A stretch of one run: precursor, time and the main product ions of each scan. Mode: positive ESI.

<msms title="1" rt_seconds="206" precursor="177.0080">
<mz_array>86.004 86.994 91.054 95.010 96.005 97.005 104.014 105.014 116.005 117.006 118.003 125.012 126.008 146.006 147.006</mz_array>
<intensity_array>24 15 6 100 21 7 63 15 15 10 9 9 8 5 8</intensity_array>
</msms>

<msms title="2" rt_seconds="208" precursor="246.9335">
<mz_array>90.903 108.913 125.003 127.004 140.995 143.012 143.985 144.933 153.894 156.028 159.008 168.918 168.995 169.984 171.907 171.979 186.899 186.929 187.003 187.927 188.920 189.918 204.943 230.115</mz_array>
<intensity_array>40 27 14 6 18 51 28 13 64 6 73 44 24 4 74 5 6 100 75 4 7 57 9 5</intensity_array>
</msms>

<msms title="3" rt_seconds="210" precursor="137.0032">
<mz_array>74.012 77.000 77.988 86.002 86.993 95.009 95.999 99.010 104.015 108.013 116.006 116.157 118.992</mz_array>
<intensity_array>6 6 25 6 51 100 66 5 56 5 13 4 4</intensity_array>
</msms>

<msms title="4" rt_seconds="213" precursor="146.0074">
<mz_array>70.956 73.939 78.032 86.006 86.991 87.997 88.914 88.968 89.904 90.002 90.947 95.008 95.997 104.017 105.914 108.016 109.989 113.026 116.007 116.912 116.997 117.946 118.912 120.962 124.992 125.011 131.083 132.927 134.922 136.942</mz_array>
<intensity_array>6 7 11 11 23 12 4 10 5 5 14 100 46 59 4 8 6 11 13 7 5 7 10 4 6 12 4 4 14 8</intensity_array>
</msms>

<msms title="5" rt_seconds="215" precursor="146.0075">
<mz_array>70.959 71.927 72.933 77.988 78.009 78.991 86.005 86.993 87.972 88.000 90.907 90.946 95.009 96.000 99.004 100.943 102.940 104.014 105.011 107.984 108.962 109.959 116.001 116.909 117.010 118.916 123.991 124.990 125.014 126.935 135.929 137.929</mz_array>
<intensity_array>5 11 8 23 6 6 38 34 6 17 6 9 91 33 6 5 6 100 7 4 13 5 14 27 7 8 7 17 8 4 5 9</intensity_array>
</msms>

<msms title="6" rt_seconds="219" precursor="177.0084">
<mz_array>76.998 77.991 86.002 86.994 91.054 95.009 96.006 97.004 104.015 105.013 108.995 116.006 117.003 118.002 125.010 126.010 146.010 147.005</mz_array>
<intensity_array>6 4 18 18 6 100 31 10 62 21 6 19 11 7 12 10 5 11</intensity_array>
</msms>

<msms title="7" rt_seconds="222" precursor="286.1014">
<mz_array>79.020 86.003 95.008 104.014 116.005 125.012 126.009 129.070 133.100 134.979 137.026 141.071 142.076 143.087 146.007 152.991 155.039 155.087 159.121 165.085 169.102 171.002 173.133 174.100 181.102 183.111 195.095 197.137 199.151 204.102 211.148 217.091 233.087 234.103 239.179 240.186</mz_array>
<intensity_array>31 26 68 35 22 26 7 15 19 27 8 13 11 16 19 38 9 13 9 8 30 29 10 24 9 16 63 21 9 100 9 10 11 15 54 9</intensity_array>
</msms>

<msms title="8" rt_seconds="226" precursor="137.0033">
<mz_array>76.999 77.986 78.010 86.993 87.927 87.997 91.983 92.983 95.010 95.999 102.000 104.014 105.008 116.005 125.012</mz_array>
<intensity_array>5 23 5 36 5 5 4 4 100 92 8 33 6 17 15</intensity_array>
</msms>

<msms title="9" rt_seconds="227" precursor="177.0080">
<mz_array>86.004 86.999 87.997 91.050 95.009 96.008 104.014 105.012 106.011 114.020 116.007 117.006 118.002 125.013 126.013 137.007 146.007</mz_array>
<intensity_array>21 12 7 5 100 23 47 7 7 5 22 7 12 11 5 4 7</intensity_array>
</msms>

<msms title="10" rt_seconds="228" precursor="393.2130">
<mz_array>131.087 145.067 147.082 157.065 171.082 172.085 187.114 188.117 199.111 209.133 213.129 227.142 269.191 315.196 316.199</mz_array>
<intensity_array>6 10 7 7 12 5 75 9 14 4 20 6 6 100 18</intensity_array>
</msms>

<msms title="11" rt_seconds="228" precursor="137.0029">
<mz_array>76.997 77.987 79.019 86.004 86.992 87.929 87.995 89.920 95.010 95.999 98.004 99.004 100.973 100.992 102.953 104.015 105.004 105.938 107.021 116.007 116.996 120.966 125.010</mz_array>
<intensity_array>14 29 12 23 73 6 6 5 49 100 5 5 6 8 8 33 6 4 6 16 8 10 17</intensity_array>
</msms>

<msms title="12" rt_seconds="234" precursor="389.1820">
<mz_array>79.020 180.093 193.100 195.118 207.079 208.089 209.095 222.104 223.112 224.117 225.126 235.115 237.167 250.136 265.160 266.160 267.176 268.144 283.170 284.171 311.164 312.166</mz_array>
<intensity_array>8 4 6 18 6 15 6 24 65 10 8 6 5 6 87 10 22 7 100 15 81 9</intensity_array>
</msms>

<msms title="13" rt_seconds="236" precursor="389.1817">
<mz_array>79.020 165.069 179.086 180.094 181.100 193.099 195.082 195.120 196.120 199.114 207.082 208.089 209.095 222.103 223.113 224.115 225.089 225.128 235.116 237.131 237.168 250.135 265.160 266.162 267.176 268.146 268.174 283.171 284.172 311.165 312.170</mz_array>
<intensity_array>14 4 5 9 4 6 5 21 5 5 5 20 5 40 63 9 7 17 6 5 4 7 100 11 19 8 4 100 19 95 19</intensity_array>
</msms>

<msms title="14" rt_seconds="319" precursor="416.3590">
<mz_array>78.994 79.020 79.055 100.095 103.057 107.086 107.966 111.117 119.088 120.068 125.093 128.107 135.111 149.139 156.136 170.157 177.168 184.206 195.177 254.243 279.269 301.015 303.308 321.303 338.345</mz_array>
<intensity_array>8 100 7 7 5 4 6 6 14 7 5 5 11 6 5 12 6 4 5 5 8 7 5 4 38</intensity_array>
</msms>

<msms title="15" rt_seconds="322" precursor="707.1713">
<mz_array>91.059 178.122 223.064 225.053 227.038 283.046 300.063 301.072 302.064 303.057 355.069 357.068 359.068 374.106 707.173</mz_array>
<intensity_array>1 1 1 2 2 1 1 1 1 1 1 1 1 1 100</intensity_array>
</msms>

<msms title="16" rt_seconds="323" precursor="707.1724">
<mz_array>80.947 90.974 156.082 164.092 169.056 191.106 225.037 227.039 264.270 274.960 280.029 285.012 288.994 293.190 299.083 302.054 343.001 349.268 355.067 357.067 358.071 360.033 372.106 395.202 399.482 414.719 433.092 437.192 477.960 506.404 507.183 540.403 567.309 667.467 697.739 707.174</mz_array>
<intensity_array>1 1 2 1 1 1 1 1 1 1 1 1 1 1 1 1 1 1 1 2 3 1 1 1 1 1 1 1 1 1 1 1 1 1 1 100</intensity_array>
</msms>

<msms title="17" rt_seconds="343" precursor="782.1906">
<mz_array>97.064 107.969 141.092 154.952 167.059 212.028 226.056 227.047 286.021 298.970 302.058 305.011 305.064 324.903 324.975 357.059 358.073 361.020 361.083 369.899 374.101 437.187 493.109 499.297 594.484 621.654 642.371 656.617 659.442 713.592 713.963 721.502 759.957 770.854 780.163 782.191</mz_array>
<intensity_array>2 2 1 2 2 1 2 2 1 1 1 2 1 2 2 5 3 2 2 1 2 2 1 2 1 2 1 1 2 1 3 2 2 2 2 100</intensity_array>
</msms>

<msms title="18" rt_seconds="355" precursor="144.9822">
<mz_array>91.055 98.950 108.945 121.967 131.961 144.978</mz_array>
<intensity_array>5 13 12 100 30 4</intensity_array>
</msms>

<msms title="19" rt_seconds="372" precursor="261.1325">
<mz_array>79.051 92.952 105.069 115.964 116.974 119.060 119.085 121.068 122.023 122.069 128.064 132.056 133.100 147.076 147.103 152.959 154.946 156.961 161.926 162.943 164.104 166.961 170.993 172.958 184.943 189.089 190.185 190.991 194.012 199.149 201.050 217.867 233.903 246.862 251.910 261.131</mz_array>
<intensity_array>4 10 3 4 4 2 5 2 6 6 5 8 3 9 5 3 4 3 3 4 6 4 10 4 4 5 4 5 10 5 3 3 8 6 3 100</intensity_array>
</msms>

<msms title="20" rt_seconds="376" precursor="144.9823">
<mz_array>98.951 121.967 122.972 131.962</mz_array>
<intensity_array>10 100 5 13</intensity_array>
</msms>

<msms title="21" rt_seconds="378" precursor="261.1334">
<mz_array>91.054 102.910 103.059 105.071 109.051 116.978 130.032 133.101 139.083 140.932 142.948 148.079 149.130 151.874 152.985 154.947 155.084 161.096 162.094 164.948 170.998 176.112 180.992 184.941 189.003 189.094 193.123 194.013 205.120 215.885 228.888 232.146 233.910 238.884 246.899 261.132</mz_array>
<intensity_array>4 5 4 8 3 5 2 3 4 6 4 5 3 7 3 5 3 3 5 6 5 3 4 2 4 5 2 12 4 5 5 3 3 5 6 100</intensity_array>
</msms>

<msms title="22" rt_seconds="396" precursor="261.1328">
<mz_array>91.056 101.948 111.042 115.056 115.967 116.970 117.069 118.980 122.907 122.940 123.045 134.094 142.948 147.085 152.945 154.949 158.044 161.095 171.000 172.958 189.092 193.880 194.012 198.961 206.121 217.022 219.165 220.868 228.904 232.996 233.899 238.875 243.153 244.053 245.156 261.131</mz_array>
<intensity_array>4 2 3 3 5 2 2 3 2 2 2 2 2 3 2 6 4 3 5 3 4 3 13 2 7 3 3 2 7 3 2 2 2 2 2 100</intensity_array>
</msms>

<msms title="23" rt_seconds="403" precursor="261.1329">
<mz_array>79.018 96.951 105.051 105.070 116.971 119.060 127.055 128.063 133.061 137.058 145.066 146.069 147.085 148.964 149.123 152.937 154.933 161.106 162.090 162.972 163.000 170.997 190.996 194.017 212.021 220.162 233.908 238.874 251.917 256.893 261.131</mz_array>
<intensity_array>4 5 5 3 8 2 3 3 5 3 6 4 3 3 5 3 2 4 3 2 4 16 2 5 5 3 3 6 3 4 100</intensity_array>
</msms>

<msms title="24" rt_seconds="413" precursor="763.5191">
<mz_array>101.072 102.127 685.440 686.439</mz_array>
<intensity_array>100 36 12 5</intensity_array>
</msms>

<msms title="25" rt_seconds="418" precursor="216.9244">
<mz_array>80.946 116.973 117.976 129.075 132.072</mz_array>
<intensity_array>100 49 63 82 41</intensity_array>
</msms>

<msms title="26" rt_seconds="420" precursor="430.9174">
<mz_array>83.063 90.942 90.977 95.085 97.064 115.867 158.966 185.016 220.962 226.952 228.139 228.933 295.092 322.796 353.186 358.992 368.356</mz_array>
<intensity_array>6 9 75 4 6 5 76 4 5 100 6 6 11 5 8 5 7</intensity_array>
</msms>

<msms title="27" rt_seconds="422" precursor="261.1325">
<mz_array>79.019 91.053 96.083 107.051 116.973 125.936 133.064 151.076 154.950 155.059 164.110 170.975 170.997 176.004 194.014 203.893 204.014 210.884 219.122 228.896 233.096 246.898 248.913 256.897 261.132</mz_array>
<intensity_array>8 3 4 12 4 3 8 5 6 4 3 5 11 2 4 3 4 2 4 4 3 3 5 3 100</intensity_array>
</msms>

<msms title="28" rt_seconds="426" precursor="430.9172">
<mz_array>74.029 90.977 99.045 107.967 115.062 116.985 129.880 135.086 156.987 158.965 162.016 170.962 213.102 226.951 372.166 390.965</mz_array>
<intensity_array>6 100 7 6 7 6 12 9 8 71 4 5 4 86 8 8</intensity_array>
</msms>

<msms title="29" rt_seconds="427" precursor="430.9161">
<mz_array>90.976 137.006 137.929 150.981 158.942 158.967 174.981 188.947 205.022 222.013 226.952 229.004 253.038 262.092 281.039 287.102 291.125 296.100 297.078 311.289 318.199 372.169 386.073 402.301</mz_array>
<intensity_array>70 6 9 6 5 67 4 10 5 5 100 6 4 5 7 6 4 4 10 5 5 5 9 4</intensity_array>
</msms>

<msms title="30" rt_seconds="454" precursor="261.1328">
<mz_array>81.071 92.918 107.033 110.957 111.082 116.967 117.070 123.044 128.058 134.025 142.076 152.987 156.958 170.961 170.998 172.962 173.110 179.109 192.878 193.125 194.011 204.090 206.120 214.980 220.175 228.898 235.030 245.153 261.130</mz_array>
<intensity_array>4 3 4 1 3 3 2 4 3 5 2 3 2 2 13 3 3 2 2 4 3 4 4 3 3 6 2 6 100</intensity_array>
</msms>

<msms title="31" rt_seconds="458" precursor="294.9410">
<mz_array>90.976 145.073 158.964 207.097 226.958 254.136 254.296</mz_array>
<intensity_array>55 5 100 8 49 10 6</intensity_array>
</msms>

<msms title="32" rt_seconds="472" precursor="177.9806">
<mz_array>70.958 72.935 74.951 79.022 90.947 91.054 96.969 101.958 108.957 119.047 119.932 120.942 121.924 133.915 134.956 136.934 138.949 150.952 152.970 155.981 157.967 164.935 164.988 168.963 172.957</mz_array>
<intensity_array>5 19 4 9 17 100 4 5 17 6 20 16 5 4 45 6 7 14 21 7 4 4 4 13 10</intensity_array>
</msms>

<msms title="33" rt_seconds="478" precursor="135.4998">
<mz_array>70.956 72.903 72.934 77.984 86.003 86.992 87.904 89.944 90.948 94.897 94.990 95.010 95.070 95.998 97.009 104.016 108.010 108.960 116.911 118.927</mz_array>
<intensity_array>12 5 4 7 17 38 5 6 38 4 4 100 5 81 10 38 7 17 10 6</intensity_array>
</msms>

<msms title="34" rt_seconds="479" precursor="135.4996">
<mz_array>71.929 72.936 73.936 77.989 86.004 86.991 88.971 90.948 95.009 95.999 97.002 98.971 104.015 108.960 113.963 116.008 116.911 118.975 120.080 120.963 126.970</mz_array>
<intensity_array>9 20 5 53 35 82 4 42 100 81 6 5 25 20 4 5 9 6 5 4 10</intensity_array>
</msms>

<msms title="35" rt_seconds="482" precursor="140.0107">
<mz_array>78.996 79.024 79.905 80.991 88.992 90.979 95.010 95.989 96.885 97.008 99.006 101.996 103.956 105.963 106.942 109.959 109.977 117.013 118.996 119.014 120.993 122.883 122.982 124.965 125.976 127.985 132.962</mz_array>
<intensity_array>51 8 7 5 10 15 9 5 5 100 62 8 8 5 4 6 6 5 7 4 7 5 6 39 11 6 5</intensity_array>
</msms>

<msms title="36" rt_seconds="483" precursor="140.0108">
<mz_array>77.951 78.995 79.019 82.991 88.990 90.986 93.958 94.902 95.999 96.968 97.008 98.001 99.003 101.000 106.011 106.951 110.008 117.014 119.015 122.984 124.965 124.999 125.976 127.973 127.993 135.949</mz_array>
<intensity_array>5 26 10 5 12 5 7 9 11 10 100 7 72 13 6 6 7 31 7 6 32 6 6 6 11 5</intensity_array>
</msms>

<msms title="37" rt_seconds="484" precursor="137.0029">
<mz_array>76.997 77.987 78.988 86.003 86.992 87.996 95.010 95.998 99.004 104.014 108.014 108.997 116.006 125.012</mz_array>
<intensity_array>5 22 7 24 60 7 93 100 6 86 6 4 12 11</intensity_array>
</msms>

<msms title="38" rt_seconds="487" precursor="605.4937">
<mz_array>152.948 155.935 168.962 170.958 173.948 188.969 247.930 321.933 431.941 453.942 489.478 545.487 545.990 546.487 565.964 566.484 575.495 576.487</mz_array>
<intensity_array>41 18 7 100 13 23 8 6 5 5 5 87 17 12 8 8 8 4</intensity_array>
</msms>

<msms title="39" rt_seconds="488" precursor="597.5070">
<mz_array>152.946 154.987 156.989 170.957 172.997 395.484 442.483 451.995 453.961 498.497 507.501 519.487 519.998 528.496 528.995 529.479 537.506 565.968</mz_array>
<intensity_array>4 5 4 5 10 5 6 4 4 11 11 23 9 100 18 5 8 11</intensity_array>
</msms>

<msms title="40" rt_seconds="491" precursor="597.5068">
<mz_array>95.009 136.976 152.948 154.986 170.957 172.993 173.997 247.925 321.924 395.488 451.496 498.496 507.497 507.982 519.490 528.495 529.000 529.493 537.506 545.485 545.934 565.975</mz_array>
<intensity_array>4 12 4 15 11 9 4 5 4 7 4 7 19 4 26 100 30 6 21 7 4 10</intensity_array>
</msms>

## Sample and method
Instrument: Maxis II HD Bruker q-TOF
Preparation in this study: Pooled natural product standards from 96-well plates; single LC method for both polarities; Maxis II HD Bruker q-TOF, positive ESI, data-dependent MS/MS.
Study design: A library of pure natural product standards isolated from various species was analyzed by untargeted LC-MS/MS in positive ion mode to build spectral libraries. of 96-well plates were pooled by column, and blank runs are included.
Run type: standard
Study: NIH NPAC ACONN Natural Products 2179 Standards analyzed by untargeted LC-MS/MS in positive ion mode part 2
